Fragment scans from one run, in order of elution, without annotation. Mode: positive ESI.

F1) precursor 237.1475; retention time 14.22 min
high, over 50%: [57.068	91.056	138.092	160.896	161.993	172.934	182.913	218.942	219.174]
mid, 10 to 50%: [81.071	84.960	99.078	105.035	120.079	131.088	151.110	160.975	167.118	170.935	186.969	187.074	192.107	204.989	209.156]
low, up to 10%: [81.087	160.931	182.951]

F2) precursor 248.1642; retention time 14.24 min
high, over 50%: [216.093	248.164]
mid, 10 to 50%: [79.054	170.931	195.896	202.170	213.023	216.914	231.941	233.183	244.073]
low, up to 10%: [79.090	170.959]

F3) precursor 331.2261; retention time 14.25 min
high, over 50%: [149.059	331.223]
mid, 10 to 50%: [83.049	97.068	109.064	123.117	187.147	200.139	226.879	229.160	237.165	255.954	267.211	281.110]
low, up to 10%: [58.067	81.068	105.044	116.073	123.079	140.146	159.081	161.060	165.051	217.090	223.126	248.950	253.193	313.220]

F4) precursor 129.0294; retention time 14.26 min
high, over 50%: [97.004]
mid, 10 to 50%: [56.942	68.982	83.008]
low, up to 10%: [55.000	56.962	72.937	75.003	77.000	78.985	79.014	85.011	85.026	90.088	94.986	95.007	96.940	97.059	100.969	101.017	109.024	111.118]

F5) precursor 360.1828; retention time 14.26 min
high, over 50%: [360.184]
low, up to 10%: [306.219	315.278	325.197	325.228	326.834	327.944	328.083	328.875	328.929	336.014	342.800	343.215	343.245	345.377]

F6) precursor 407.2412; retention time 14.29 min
high, over 50%: [407.239]
mid, 10 to 50%: [391.786]
low, up to 10%: [66.942	220.925	239.787	287.201	331.915	338.959	357.051	369.904	371.186	373.244	374.785	374.996	375.119	375.230	376.226	386.764	388.921	388.999	389.294	390.760	390.822	391.271	392.293	398.755]

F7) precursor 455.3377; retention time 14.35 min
high, over 50%: [239.162	455.337]
low, up to 10%: [185.116	226.942	232.171	239.244	379.243	379.264	396.080	400.275	413.659	416.131	422.769	422.956	423.103	423.198	424.071	424.152	424.257	432.224	437.253	438.742	439.722	445.701]

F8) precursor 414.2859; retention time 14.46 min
high, over 50%: [414.286]
mid, 10 to 50%: [119.087	341.199	397.261]
low, up to 10%: [135.081	135.094	185.116	267.124	279.197	279.843	281.141	285.130	295.113	300.165	342.200	362.003	368.895	369.257	369.705	379.274	381.158	381.740	382.196	396.208	397.469	397.843	398.228	399.203]

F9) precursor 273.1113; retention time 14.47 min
high, over 50%: [68.982	84.960	185.105	192.962	273.112]
mid, 10 to 50%: [90.977	95.086	112.993	163.059	164.870	182.073	192.937	209.086	212.966	219.172	228.892	231.112	241.127]
low, up to 10%: [69.018	84.994	182.097	185.154	192.994	268.848]

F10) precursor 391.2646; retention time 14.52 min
high, over 50%: [149.023	391.264]
mid, 10 to 50%: [71.086	333.206]
low, up to 10%: [57.068	74.030	137.027	155.039	167.032	240.097	271.128	303.185	305.234	307.838	313.166	315.120	334.232	336.779	360.190]

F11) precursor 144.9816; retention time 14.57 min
high, over 50%: [84.960	144.982]
mid, 10 to 50%: [98.983	116.968]
low, up to 10%: [56.966	68.981	74.062	85.100	119.896]

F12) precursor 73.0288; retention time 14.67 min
high, over 50%: [73.029]
low, up to 10%: [55.017	55.038]

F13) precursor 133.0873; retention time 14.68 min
high, over 50%: [68.983]
mid, 10 to 50%: [56.942	101.008]
low, up to 10%: [55.002	57.018	62.976	71.049	86.952	100.935	105.069]

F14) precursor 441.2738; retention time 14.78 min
high, over 50%: [441.273]
mid, 10 to 50%: [221.137	243.160	323.871	338.884	364.970	397.251	397.747	399.299	406.242	426.919]
low, up to 10%: [89.060	235.902	266.171	280.174	287.180	293.730	296.362	309.692	322.203	331.222	353.223	362.431	386.234	412.243	419.254	422.856	427.046]

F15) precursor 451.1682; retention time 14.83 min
high, over 50%: [451.166]
mid, 10 to 50%: [395.106]
low, up to 10%: [73.028	80.053	111.044	133.091	199.130	231.079	279.845	301.845	309.698	331.129	340.206	343.338	362.208	386.375	396.105	403.010	415.187	416.651	416.755	419.113	429.111	434.725	436.144	441.382	443.388	444.853]

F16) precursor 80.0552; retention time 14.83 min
high, over 50%: [58.043	73.028]
mid, 10 to 50%: [71.049]

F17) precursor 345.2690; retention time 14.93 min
high, over 50%: [345.273]
mid, 10 to 50%: [313.182	327.254]
low, up to 10%: [113.092	120.963	147.078	171.107	181.091	197.105	199.131	217.141	226.213	247.162	277.213	281.175	295.231	309.244	310.245	312.882	313.110	313.835	313.934	315.914	317.208	323.095	328.123	334.169]

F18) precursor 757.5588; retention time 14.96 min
high, over 50%: [757.558]
low, up to 10%: [133.086	177.111	221.141	283.990	423.257	458.778	478.331	644.393	660.146	698.480	733.703	734.119	739.372	741.638	751.500	752.310	752.573	753.022	755.803]

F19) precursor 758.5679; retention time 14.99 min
high, over 50%: [758.564]
low, up to 10%: [117.089	309.185	341.208	386.723	427.004	574.483	629.484	656.413	662.131	666.966	691.730	709.036	709.086	710.163	745.433	752.748	757.051]

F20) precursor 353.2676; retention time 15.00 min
high, over 50%: [353.268]
low, up to 10%: [158.963	194.106	288.899	305.021	311.110	320.968	321.107	321.140	321.168	323.851	327.005	335.167	337.683	338.068	344.049	351.150]

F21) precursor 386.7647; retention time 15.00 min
high, over 50%: [386.764]
low, up to 10%: [135.081	147.049	191.145	225.182	257.154	258.159	293.182	295.197	298.939	313.218	314.220	343.225	355.069	355.115	355.144	355.199	355.253	378.181]

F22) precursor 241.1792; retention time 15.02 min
high, over 50%: [241.179]
mid, 10 to 50%: [81.032	183.137]
low, up to 10%: [97.065	109.064	139.074	168.111	169.172	181.050]

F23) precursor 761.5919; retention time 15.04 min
high, over 50%: [761.591]
low, up to 10%: [117.096	131.067	133.090	155.098	184.073	359.203	435.268	469.298	618.019	711.944	741.330	749.431	752.807	759.190]

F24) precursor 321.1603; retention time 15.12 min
high, over 50%: [321.159]
mid, 10 to 50%: [64.977	71.051	101.115	121.100	135.079	157.037	162.115	181.090	193.948	202.969	231.027	268.958]
low, up to 10%: [57.067	59.051	121.139	136.919	147.080	202.074	211.109	253.176	257.003	257.998	261.082	285.188	295.197	312.931]

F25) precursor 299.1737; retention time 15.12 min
high, over 50%: [211.087]
mid, 10 to 50%: [183.093	210.082	253.139]
low, up to 10%: [83.086	123.115	141.027	151.053	157.106	184.096	211.175	257.123	282.278]

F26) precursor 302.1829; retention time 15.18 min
high, over 50%: [302.183]
mid, 10 to 50%: [73.969	105.069	120.064	224.087	256.262	285.129]
low, up to 10%: [102.921	105.121	120.086	261.084	267.212	267.233	269.904	284.295]

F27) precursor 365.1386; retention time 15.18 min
high, over 50%: [365.137]
low, up to 10%: [151.099	207.027	328.925	333.016	333.115	333.191	347.216	347.323	355.113]

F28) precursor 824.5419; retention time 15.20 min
high, over 50%: [824.542]
low, up to 10%: [175.095	478.334	481.507	482.506	573.479	599.488	687.301	718.730	750.954	756.543	774.913	792.510	802.938	808.901	810.662	814.629	822.558]

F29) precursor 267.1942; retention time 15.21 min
high, over 50%: [57.069	202.931]
mid, 10 to 50%: [109.100	133.102	144.987	172.931	181.047	184.072	231.956	234.976	249.166]
low, up to 10%: [98.986	104.106	107.087	112.989	159.112	181.077	190.967	221.194	235.036]

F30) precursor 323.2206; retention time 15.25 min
high, over 50%: [89.059	291.197]
mid, 10 to 50%: [71.084	84.963	97.064	98.978	136.877	160.989	177.111	184.860	195.126	204.075	210.100	217.156	236.041	248.985	258.852	274.135	283.981	287.939	291.111	305.052	306.238	323.216]
low, up to 10%: [102.064	176.994	260.957	305.197]

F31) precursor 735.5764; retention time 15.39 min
high, over 50%: [184.075]
mid, 10 to 50%: [185.077	735.573]
low, up to 10%: [125.000]

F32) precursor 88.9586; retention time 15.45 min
high, over 50%: [57.070	86.950]
mid, 10 to 50%: [70.979]
low, up to 10%: [59.007]

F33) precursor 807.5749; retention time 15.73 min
high, over 50%: [184.074]
mid, 10 to 50%: [185.079	807.573]
low, up to 10%: [81.030	86.096	91.051	103.076	146.982	178.112	246.235	327.138	478.331	624.506	697.481	748.502	755.543	757.566]

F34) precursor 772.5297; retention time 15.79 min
high, over 50%: [772.530]
low, up to 10%: [153.946	162.954	317.379	478.326	498.250	598.254	598.659	713.450	740.949	745.042	756.529	759.328]

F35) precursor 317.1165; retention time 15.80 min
high, over 50%: [55.055	82.941	84.959	205.042]
mid, 10 to 50%: [55.069	164.176	207.210	224.748	229.104	239.131	281.266]
low, up to 10%: [187.159]

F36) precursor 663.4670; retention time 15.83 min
high, over 50%: [495.267	551.329	607.393]
mid, 10 to 50%: [57.070	89.058	383.203	384.208	385.212	439.207]
low, up to 10%: [86.095	91.052	99.079	99.115	110.039	377.291	383.145	390.166	479.330	479.956	497.385	517.344	519.361	552.333	552.468	568.300	604.314	608.392	617.296]

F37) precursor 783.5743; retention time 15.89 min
high, over 50%: [184.074]
mid, 10 to 50%: [86.097	146.982	185.075	600.505	724.503	783.573]
low, up to 10%: [57.068	89.059	95.088	104.109	147.988	313.199	422.202	423.277	439.431	478.327	480.337	500.308	551.497	554.236	577.519	578.527	579.517	599.498	723.486	756.546	757.539]

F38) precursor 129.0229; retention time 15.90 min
high, over 50%: [68.998]
mid, 10 to 50%: [87.008	97.005]
low, up to 10%: [72.939	79.012	109.024	111.048	125.010]

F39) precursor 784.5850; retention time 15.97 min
high, over 50%: [184.074]
mid, 10 to 50%: [725.501	784.580]
low, up to 10%: [59.076	60.081	86.094	137.130	146.982	148.986	425.449	551.506	600.508	601.515]

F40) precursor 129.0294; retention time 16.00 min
high, over 50%: [68.997	97.004]
mid, 10 to 50%: [55.053	56.942	68.982	76.997	79.014	84.960	109.025]
low, up to 10%: [69.020	72.936	75.045	83.015	89.017	97.043]

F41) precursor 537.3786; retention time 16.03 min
high, over 50%: [537.379]
low, up to 10%: [59.048	60.052	85.103	99.076	104.107	153.096	184.074	207.103	211.211	229.125	243.155	264.268	273.207	278.211	280.266	281.297	307.164	313.262	336.819	339.241	343.316	371.274	393.678	457.353	478.330	479.330	499.722]

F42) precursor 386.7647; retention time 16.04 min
high, over 50%: [295.196]
mid, 10 to 50%: [86.097	124.999	296.198]
low, up to 10%: [57.071	81.072	95.023	128.072	163.016	184.067	191.146	273.952	284.260	293.178	345.129]

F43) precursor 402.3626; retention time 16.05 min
high, over 50%: [283.265]
mid, 10 to 50%: [119.053	295.194	384.366	402.366]
low, up to 10%: [57.070	69.068	71.084	77.006	86.096	100.074	148.840	251.129	282.265	296.196	354.280]

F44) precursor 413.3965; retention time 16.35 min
high, over 50%: [413.397]
low, up to 10%: [259.200	342.285	349.115	362.110	368.319	380.823	381.732	395.402	396.413	397.258]

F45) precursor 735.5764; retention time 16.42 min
high, over 50%: [184.075]
mid, 10 to 50%: [185.078	735.573]

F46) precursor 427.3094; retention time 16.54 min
high, over 50%: [427.308]
low, up to 10%: [133.086	157.107	205.120	214.252	277.211	283.283	315.179	335.315	339.346	357.358	377.314	377.880	395.406	407.190	411.259	411.761]

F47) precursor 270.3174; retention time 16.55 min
high, over 50%: [57.071	270.316]
mid, 10 to 50%: [71.086	85.103]
low, up to 10%: [70.071	83.084	110.974	174.926]

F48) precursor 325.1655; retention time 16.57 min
high, over 50%: [149.059	179.127	325.164]
mid, 10 to 50%: [167.078	199.075	211.934	257.267	261.224	278.912]
low, up to 10%: [149.125	179.172	249.174	274.912	292.147]

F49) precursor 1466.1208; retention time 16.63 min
high, over 50%: [184.075	1466.119]
mid, 10 to 50%: [732.556	734.571]
low, up to 10%: [86.098	125.000	185.075	198.093	706.545	733.561	760.580	760.673	842.372	858.548	1435.495]

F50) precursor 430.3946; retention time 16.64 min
high, over 50%: [311.296]
mid, 10 to 50%: [398.385	430.394]
low, up to 10%: [62.988	69.070	72.089	80.947	91.003	91.019	96.081	129.072	133.066	151.099	166.095	225.124	326.975	353.157	374.341	412.400]

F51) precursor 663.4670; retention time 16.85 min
high, over 50%: [495.268	551.332	607.394]
mid, 10 to 50%: [321.134	439.206]
low, up to 10%: [71.087	125.095	127.110	236.033	251.045	281.073	327.080	363.162	383.149	437.160	449.429	478.332	492.305	496.262	496.283	497.385	519.353	545.455	546.350	551.512	552.247	588.235	608.391]

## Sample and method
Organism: Mus musculus
MS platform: 6545 Q-TOF LC/MS
Treatment: ARDS, sham treatment
Latitude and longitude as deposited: 40.00 N, 83.02 W
Health: ARDS
Extract: chloroform-methanol-water (1:3:1)
Material: bronchoalveolar lavage fluid
Dataset: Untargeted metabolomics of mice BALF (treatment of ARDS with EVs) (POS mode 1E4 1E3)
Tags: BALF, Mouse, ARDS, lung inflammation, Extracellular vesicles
